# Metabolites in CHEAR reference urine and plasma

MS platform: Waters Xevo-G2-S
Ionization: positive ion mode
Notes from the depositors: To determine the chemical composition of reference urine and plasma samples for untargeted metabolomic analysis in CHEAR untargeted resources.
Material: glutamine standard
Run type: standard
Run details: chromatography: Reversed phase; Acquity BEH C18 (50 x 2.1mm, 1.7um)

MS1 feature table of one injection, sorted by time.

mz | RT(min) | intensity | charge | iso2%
350.984 | 5.20 | 1.4e3 | - | -
286.879 | 5.20 | 8.7e2 | - | -
306.894 | 5.20 | 8.4e2 | - | -
102.020 | 5.20 | 5.8e2 | - | -
372.067 | 5.20 | 5.5e2 | - | -
184.961 | 5.20 | 4.7e2 | - | -
111.005 | 5.20 | 3.6e2 | - | -
251.062 | 5.20 | 3.2e2 | - | -
390.034 | 5.20 | 2.7e2 | - | -
138.987 | 5.22 | 8.3e2 | - | -
280.092 | 5.22 | 5.9e2 | - | -
172.951 | 5.22 | 5.2e2 | - | -
259.019 | 5.22 | 3.8e2 | - | -
100.512 | 5.22 | 2.6e2 | - | -
259.891 | 5.22 | 2.5e2 | - | -
194.114 | 5.24 | 1.5e3 | - | -
186.540 | 5.24 | 6.0e2 | - | -
128.064 | 5.24 | 4.8e2 | - | -
186.989 | 5.24 | 4.5e2 | - | -
115.057 | 5.24 | 4.3e2 | - | -
243.924 | 5.24 | 3.4e2 | - | -
112.520 | 5.24 | 3.2e2 | - | -
166.989 | 5.24 | 2.6e2 | - | -
236.073 | 5.26 | 9.7e2 | - | -
186.018 | 5.26 | 7.5e2 | - | -
176.948 | 5.26 | 5.8e2 | - | -
217.104 | 5.26 | 4.5e2 | - | -
557.166 | 5.26 | 4.1e2 | - | -
174.946 | 5.26 | 4.0e2 | - | -
186.922 | 5.26 | 3.7e2 | - | -
156.073 | 5.26 | 3.5e2 | - | -
146.986 | 5.26 | 2.7e2 | - | -
556.182 | 5.27 | 1.2e3 | - | -
558.265 | 5.27 | 1.1e3 | - | -
130.968 | 5.27 | 1.0e3 | - | -
174.953 | 5.27 | 9.6e2 | - | -
312.003 | 5.27 | 5.5e2 | - | -
173.118 | 5.27 | 5.4e2 | - | -
155.069 | 5.27 | 4.1e2 | - | -
1133.543 | 5.27 | 3.0e2 | - | -
174.959 | 5.29 | 1.2e3 | - | -
1112.599 | 5.29 | 1.1e3 | - | -
254.064 | 5.29 | 8.9e2 | - | -
255.937 | 5.29 | 6.0e2 | - | -
557.209 | 5.29 | 5.1e2 | - | -
578.285 | 5.29 | 4.7e2 | - | -
304.888 | 5.29 | 2.8e2 | - | -
296.859 | 5.29 | 2.7e2 | - | -
237.942 | 5.29 | 2.6e2 | - | -
312.020 | 5.29 | 2.4e2 | - | -
272.015 | 5.31 | 9.3e2 | - | -
1112.507 | 5.31 | 8.2e2 | 1 | -
186.984 | 5.31 | 7.7e2 | - | -
286.896 | 5.31 | 6.2e2 | - | -
194.128 | 5.31 | 5.7e2 | - | -
392.816 | 5.31 | 5.3e2 | - | -
111.520 | 5.31 | 4.7e2 | - | -
293.858 | 5.31 | 4.4e2 | - | -
1111.443 | 5.31 | 4.3e2 | 1 | -
327.978 | 5.31 | 3.3e2 | - | -
182.955 | 5.31 | 2.8e2 | - | -
187.957 | 5.32 | 3.8e2 | - | -
159.966 | 5.34 | 1.1e3 | - | -
331.885 | 5.34 | 5.3e2 | - | -
177.967 | 5.34 | 5.1e2 | - | -
122.553 | 5.36 | 1.4e3 | - | -
280.102 | 5.36 | 8.3e2 | - | -
176.955 | 5.36 | 6.8e2 | - | -
135.990 | 5.36 | 6.4e2 | - | -
282.909 | 5.36 | 4.2e2 | - | -
113.961 | 5.36 | 4.2e2 | - | -
141.943 | 5.36 | 3.6e2 | - | -
204.965 | 5.36 | 3.0e2 | - | -
256.918 | 5.36 | 2.2e2 | - | -
279.106 | 5.38 | 1.4e3 | - | -
372.071 | 5.38 | 8.0e2 | - | -
286.890 | 5.38 | 5.9e2 | - | -
111.040 | 5.38 | 4.2e2 | - | -
183.994 | 5.38 | 2.6e2 | - | -
171.148 | 5.40 | 8.2e2 | - | -
288.911 | 5.40 | 5.9e2 | - | -
140.992 | 5.40 | 4.8e2 | - | -
205.959 | 5.40 | 4.1e2 | - | -
143.963 | 5.40 | 3.6e2 | - | -
133.065 | 5.40 | 2.7e2 | - | -
569.082 | 5.40 | 2.6e2 | - | -
131.541 | 5.40 | 1.7e2 | - | -
143.074 | 5.41 | 1.1e3 | - | -
158.094 | 5.41 | 1.1e3 | - | -
447.294 | 5.41 | 8.5e2 | - | -
251.060 | 5.41 | 3.6e2 | - | -
254.995 | 5.41 | 3.5e2 | - | -
258.897 | 5.41 | 3.4e2 | - | -
280.887 | 5.41 | 3.1e2 | - | -
102.009 | 5.41 | 2.8e2 | - | -
174.956 | 5.43 | 1.4e3 | - | -
266.938 | 5.43 | 1.1e3 | - | -
258.882 | 5.43 | 7.2e2 | - | -
254.059 | 5.43 | 7.0e2 | - | -
273.030 | 5.43 | 6.7e2 | - | -
327.985 | 5.43 | 2.7e2 | - | -
207.183 | 5.43 | 2.6e2 | - | -
279.075 | 5.45 | 7.5e2 | - | -
156.964 | 5.45 | 6.7e2 | - | -
225.907 | 5.45 | 6.4e2 | - | -
274.021 | 5.45 | 5.3e2 | - | -
332.006 | 5.45 | 4.6e2 | - | -
102.537 | 5.45 | 4.4e2 | - | -
195.034 | 5.45 | 3.0e2 | - | -
425.989 | 5.45 | 2.8e2 | - | -
178.126 | 5.46 | 1.4e3 | - | -
288.919 | 5.46 | 9.7e2 | - | -
288.023 | 5.46 | 9.2e2 | - | -
158.004 | 5.46 | 7.9e2 | - | -
286.044 | 5.46 | 7.6e2 | - | -
286.007 | 5.46 | 3.9e2 | - | -
286.866 | 5.46 | 2.4e2 | - | -
138.990 | 5.48 | 8.5e2 | - | -
279.114 | 5.48 | 7.8e2 | - | -
271.004 | 5.48 | 6.5e2 | - | -
501.129 | 5.48 | 5.0e2 | - | -
168.015 | 5.48 | 4.3e2 | - | -
293.855 | 5.48 | 4.3e2 | - | -
173.109 | 5.48 | 3.4e2 | - | -
372.047 | 5.48 | 3.1e2 | - | -
207.171 | 5.48 | 3.1e2 | - | -
221.026 | 5.48 | 2.8e2 | - | -
103.957 | 5.48 | 2.6e2 | - | -
278.888 | 5.50 | 8.6e2 | - | -
126.988 | 5.50 | 3.4e2 | - | -
333.030 | 5.50 | 2.9e2 | - | -
142.981 | 5.50 | 2.8e2 | - | -
425.968 | 5.50 | 2.6e2 | - | -
220.941 | 5.50 | 2.6e2 | - | -
271.037 | 5.52 | 1.4e3 | - | -
390.050 | 5.52 | 5.2e2 | - | -
156.084 | 5.52 | 3.5e2 | - | -
187.963 | 5.52 | 3.0e2 | - | -
144.001 | 5.54 | 1.2e3 | - | -
159.969 | 5.54 | 1.2e3 | - | -
288.924 | 5.54 | 9.2e2 | - | -
135.995 | 5.54 | 6.3e2 | - | -
156.970 | 5.54 | 5.2e2 | - | -
269.996 | 5.54 | 4.9e2 | - | -
296.862 | 5.54 | 4.8e2 | - | -
170.097 | 5.54 | 3.8e2 | - | -
316.909 | 5.54 | 2.9e2 | - | -
130.976 | 5.54 | 2.0e2 | - | -
1113.545 | 5.55 | 1.5e3 | - | -
178.122 | 5.55 | 1.5e3 | - | -
1111.479 | 5.55 | 1.1e3 | - | -
556.167 | 5.55 | 1.0e3 | - | -
372.066 | 5.55 | 6.9e2 | - | -
557.214 | 5.55 | 5.9e2 | - | -
148.978 | 5.55 | 5.3e2 | - | -
184.967 | 5.55 | 4.8e2 | - | -
312.000 | 5.55 | 4.2e2 | - | -
143.965 | 5.55 | 3.9e2 | - | -
181.987 | 5.55 | 2.7e2 | - | -
225.910 | 5.57 | 1.0e3 | - | -
184.037 | 5.57 | 6.3e2 | - | -
139.964 | 5.57 | 4.9e2 | - | -
585.051 | 5.57 | 4.0e2 | - | -
390.033 | 5.57 | 3.6e2 | - | -
241.887 | 5.57 | 2.9e2 | - | -
1149.486 | 5.57 | 1.8e2 | - | -
236.941 | 5.59 | 1.4e3 | - | -
254.066 | 5.59 | 1.3e3 | - | -
159.964 | 5.59 | 1.1e3 | - | -
114.969 | 5.59 | 6.7e2 | - | -
138.996 | 5.59 | 6.0e2 | - | -
225.921 | 5.59 | 5.3e2 | - | -
312.013 | 5.59 | 5.2e2 | - | -
182.963 | 5.59 | 4.9e2 | - | -
137.952 | 5.59 | 4.7e2 | - | -
225.898 | 5.59 | 3.8e2 | - | -
238.058 | 5.59 | 3.3e2 | - | -
194.023 | 5.59 | 2.9e2 | - | -
99.513 | 5.60 | 7.4e2 | - | -
259.022 | 5.60 | 4.6e2 | - | -
135.988 | 5.60 | 4.4e2 | - | -
186.993 | 5.60 | 3.8e2 | - | -
220.930 | 5.60 | 3.8e2 | - | -
149.957 | 5.60 | 3.1e2 | - | -
392.035 | 5.60 | 3.1e2 | - | -
142.992 | 5.60 | 2.9e2 | - | -
308.881 | 5.60 | 2.6e2 | - | -
183.986 | 5.62 | 4.5e2 | - | -
264.934 | 5.62 | 4.4e2 | - | -
100.512 | 5.62 | 2.8e2 | - | -
141.962 | 5.64 | 1.5e3 | - | -
332.024 | 5.64 | 1.5e3 | - | -
144.989 | 5.64 | 1.1e3 | - | -
255.010 | 5.64 | 1.0e3 | - | -
138.989 | 5.64 | 9.9e2 | - | -
579.272 | 5.64 | 7.3e2 | - | -
111.517 | 5.64 | 5.9e2 | - | -
1113.506 | 5.64 | 5.2e2 | - | -
172.948 | 5.64 | 4.6e2 | - | -
372.056 | 5.64 | 4.6e2 | - | -
282.907 | 5.64 | 4.0e2 | - | -
1133.524 | 5.66 | 9.2e2 | - | -
279.131 | 5.66 | 8.8e2 | - | -
556.188 | 5.66 | 8.6e2 | - | -
273.036 | 5.66 | 8.2e2 | - | -
186.537 | 5.66 | 8.0e2 | - | -
254.059 | 5.66 | 7.7e2 | - | -
271.023 | 5.66 | 6.5e2 | - | -
158.091 | 5.66 | 5.8e2 | - | -
173.081 | 5.66 | 4.5e2 | - | -
502.112 | 5.66 | 3.9e2 | - | -
142.983 | 5.66 | 3.1e2 | - | -
282.898 | 5.66 | 3.0e2 | - | -
176.956 | 5.68 | 7.0e2 | - | -
558.308 | 5.68 | 6.9e2 | - | -
236.082 | 5.68 | 5.1e2 | - | -
102.012 | 5.68 | 4.3e2 | - | -
98.511 | 5.68 | 4.1e2 | - | -
118.064 | 5.68 | 3.5e2 | - | -
135.992 | 5.69 | 8.1e2 | - | -
154.071 | 5.69 | 7.5e2 | - | -
143.957 | 5.69 | 5.0e2 | - | -
131.528 | 5.69 | 4.8e2 | - | -
556.158 | 5.69 | 4.4e2 | - | -
156.964 | 5.69 | 4.1e2 | - | -
267.940 | 5.69 | 3.8e2 | - | -
195.122 | 5.69 | 3.6e2 | - | -
89.508 | 5.69 | 3.1e2 | - | -
130.008 | 5.69 | 2.7e2 | - | -
141.002 | 5.69 | 2.4e2 | - | -
253.056 | 5.71 | 1.2e3 | - | -
130.966 | 5.71 | 1.0e3 | - | -
301.076 | 5.71 | 9.0e2 | - | -
96.962 | 5.71 | 6.5e2 | - | -
388.036 | 5.71 | 4.4e2 | - | -
111.525 | 5.71 | 4.0e2 | - | -
304.892 | 5.71 | 3.9e2 | - | -
1114.555 | 5.71 | 2.9e2 | - | -
154.056 | 5.73 | 8.7e2 | - | -
459.178 | 5.73 | 5.0e2 | - | -
184.017 | 5.73 | 4.1e2 | - | -
188.104 | 5.73 | 3.2e2 | - | -
186.986 | 5.74 | 6.8e2 | - | -
270.005 | 5.74 | 6.3e2 | - | -
312.009 | 5.74 | 4.7e2 | - | -
184.001 | 5.74 | 4.0e2 | - | -
112.517 | 5.74 | 3.7e2 | - | -
340.956 | 5.74 | 2.2e2 | - | -
140.993 | 5.76 | 7.4e2 | - | -
176.959 | 5.76 | 6.8e2 | - | -
113.964 | 5.76 | 4.9e2 | - | -
84.959 | 5.76 | 3.8e2 | - | -
1112.494 | 5.78 | 1.2e3 | - | -
158.002 | 5.78 | 7.8e2 | - | -
130.963 | 5.78 | 6.8e2 | - | -
1113.596 | 5.78 | 5.5e2 | - | -
182.960 | 5.78 | 3.7e2 | - | -
146.056 | 5.78 | 2.7e2 | - | -
558.298 | 5.80 | 1.5e3 | - | -
81.522 | 5.80 | 8.5e2 | - | -
501.128 | 5.80 | 6.8e2 | - | -
102.021 | 5.80 | 6.0e2 | - | -
288.908 | 5.80 | 4.6e2 | - | -
182.954 | 5.80 | 4.4e2 | - | -
273.050 | 5.80 | 3.9e2 | - | -
194.019 | 5.80 | 3.5e2 | - | -
399.026 | 5.80 | 2.7e2 | - | -
1111.477 | 5.82 | 9.9e2 | - | -
372.062 | 5.82 | 8.8e2 | - | -
306.892 | 5.82 | 7.5e2 | - | -
286.880 | 5.82 | 7.1e2 | - | -
186.979 | 5.82 | 7.1e2 | - | -
578.233 | 5.82 | 7.0e2 | - | -
102.537 | 5.82 | 4.4e2 | - | -
187.965 | 5.82 | 3.4e2 | - | -
141.953 | 5.83 | 1.5e3 | - | -
258.882 | 5.83 | 9.3e2 | - | -
159.960 | 5.83 | 8.4e2 | - | -
195.521 | 5.83 | 6.6e2 | - | -
269.993 | 5.83 | 4.9e2 | - | -
123.049 | 5.83 | 4.9e2 | - | -
139.963 | 5.83 | 4.5e2 | - | -
168.089 | 5.83 | 3.8e2 | - | -
166.987 | 5.83 | 2.8e2 | - | -
501.110 | 5.85 | 1.5e3 | - | -
174.955 | 5.85 | 1.4e3 | - | -
90.524 | 5.85 | 1.0e3 | - | -
279.124 | 5.85 | 6.7e2 | - | -
196.512 | 5.85 | 6.2e2 | - | -
170.091 | 5.85 | 5.3e2 | - | -
275.048 | 5.85 | 5.0e2 | - | -
184.533 | 5.85 | 4.2e2 | - | -
103.956 | 5.85 | 4.1e2 | - | -
109.521 | 5.85 | 3.4e2 | - | -
181.989 | 5.87 | 3.9e2 | - | -
168.015 | 5.87 | 3.8e2 | - | -
236.040 | 5.87 | 3.3e2 | - | -
140.962 | 5.87 | 3.3e2 | - | -
251.990 | 5.87 | 3.2e2 | - | -
107.060 | 5.87 | 2.8e2 | - | -
290.026 | 5.88 | 1.5e3 | - | -
332.028 | 5.88 | 1.3e3 | - | -
175.034 | 5.88 | 8.3e2 | - | -
132.533 | 5.88 | 5.6e2 | - | -
255.951 | 5.88 | 5.2e2 | - | -
125.968 | 5.88 | 4.8e2 | - | -
350.960 | 5.88 | 4.2e2 | - | -
114.974 | 5.88 | 4.2e2 | - | -
266.942 | 5.90 | 1.3e3 | - | -
225.908 | 5.90 | 1.2e3 | - | -
112.010 | 5.90 | 6.5e2 | - | -
156.969 | 5.90 | 5.8e2 | - | -
390.086 | 5.90 | 5.6e2 | - | -
501.088 | 5.90 | 4.9e2 | - | -
188.109 | 5.90 | 4.7e2 | - | -
195.543 | 5.90 | 4.5e2 | - | -
186.529 | 5.90 | 3.6e2 | - | -
113.017 | 5.90 | 3.5e2 | - | -
201.975 | 5.90 | 3.4e2 | - | -
1113.545 | 5.92 | 1.2e3 | - | -
237.031 | 5.92 | 1.1e3 | - | -
288.914 | 5.92 | 9.3e2 | - | -
176.973 | 5.92 | 8.7e2 | - | -
102.534 | 5.92 | 5.7e2 | - | -
178.111 | 5.92 | 4.3e2 | - | -
143.960 | 5.92 | 4.3e2 | - | -
296.865 | 5.92 | 4.2e2 | - | -
141.002 | 5.92 | 3.5e2 | - | -
471.986 | 5.92 | 2.4e2 | - | -
1112.595 | 5.94 | 1.3e3 | - | -
296.045 | 5.94 | 1.0e3 | - | -
171.148 | 5.94 | 9.6e2 | - | -
284.907 | 5.94 | 8.5e2 | - | -
273.043 | 5.94 | 7.4e2 | - | -
255.941 | 5.94 | 6.3e2 | - | -
172.091 | 5.94 | 5.6e2 | - | -
158.939 | 5.94 | 5.0e2 | - | -
111.040 | 5.94 | 4.5e2 | - | -
156.963 | 5.94 | 4.3e2 | - | -
98.511 | 5.94 | 3.4e2 | - | -
556.177 | 5.96 | 9.9e2 | - | -
217.106 | 5.96 | 5.9e2 | - | -
556.193 | 5.97 | 9.6e2 | - | -
296.016 | 5.97 | 8.1e2 | - | -
1114.554 | 5.97 | 6.6e2 | - | -
197.117 | 5.97 | 5.6e2 | - | -
132.528 | 5.97 | 4.6e2 | - | -
254.070 | 5.99 | 1.2e3 | - | -
303.884 | 5.99 | 7.3e2 | - | -
390.076 | 5.99 | 5.0e2 | - | -
184.007 | 5.99 | 4.0e2 | - | -
575.243 | 5.99 | 3.5e2 | - | -
558.306 | 6.01 | 1.3e3 | - | -
254.082 | 6.01 | 6.0e2 | - | -
143.979 | 6.01 | 5.9e2 | - | -
125.958 | 6.01 | 4.2e2 | - | -
172.957 | 6.02 | 1.4e3 | - | -
564.135 | 6.02 | 8.4e2 | - | -
131.527 | 6.02 | 7.9e2 | - | -
350.969 | 6.02 | 6.0e2 | - | -
168.019 | 6.02 | 5.7e2 | - | -
182.966 | 6.02 | 5.0e2 | - | -
159.977 | 6.02 | 4.9e2 | - | -
139.018 | 6.02 | 4.5e2 | - | -
392.041 | 6.02 | 3.1e2 | - | -
501.120 | 6.04 | 1.4e3 | - | -
174.964 | 6.04 | 9.0e2 | - | -
390.028 | 6.04 | 6.9e2 | - | -
350.986 | 6.06 | 1.1e3 | - | -
111.519 | 6.06 | 6.6e2 | - | -
252.017 | 6.06 | 6.1e2 | - | -
393.214 | 6.06 | 4.8e2 | - | -
132.535 | 6.06 | 4.6e2 | - | -
174.090 | 6.06 | 4.2e2 | - | -
1113.566 | 6.08 | 1.3e3 | - | -
143.983 | 6.08 | 7.1e2 | - | -
144.995 | 6.08 | 6.7e2 | - | -
487.112 | 6.10 | 9.8e2 | - | -
507.054 | 6.10 | 9.0e2 | - | -
487.085 | 6.10 | 8.2e2 | - | -
372.083 | 6.10 | 7.4e2 | - | -
351.994 | 6.10 | 3.8e2 | - | -
1111.478 | 6.11 | 1.3e3 | - | -
415.176 | 6.11 | 1.2e3 | - | -
515.065 | 6.11 | 1.1e3 | - | -
438.110 | 6.11 | 1.0e3 | 1 | -
564.108 | 6.11 | 7.5e2 | - | -
113.964 | 6.11 | 6.8e2 | - | -
494.022 | 6.11 | 6.6e2 | - | -
1133.539 | 6.11 | 6.1e2 | - | -
506.067 | 6.11 | 5.2e2 | - | -
140.052 | 6.11 | 4.8e2 | - | -
122.531 | 6.11 | 3.0e2 | - | -
211.123 | 6.13 | 1.1e3 | - | -
507.065 | 6.13 | 1.0e3 | - | -
153.058 | 6.13 | 9.5e2 | - | -
494.043 | 6.13 | 8.9e2 | - | -
290.011 | 6.13 | 8.6e2 | - | -
145.068 | 6.13 | 7.9e2 | - | -
332.037 | 6.13 | 6.7e2 | - | -
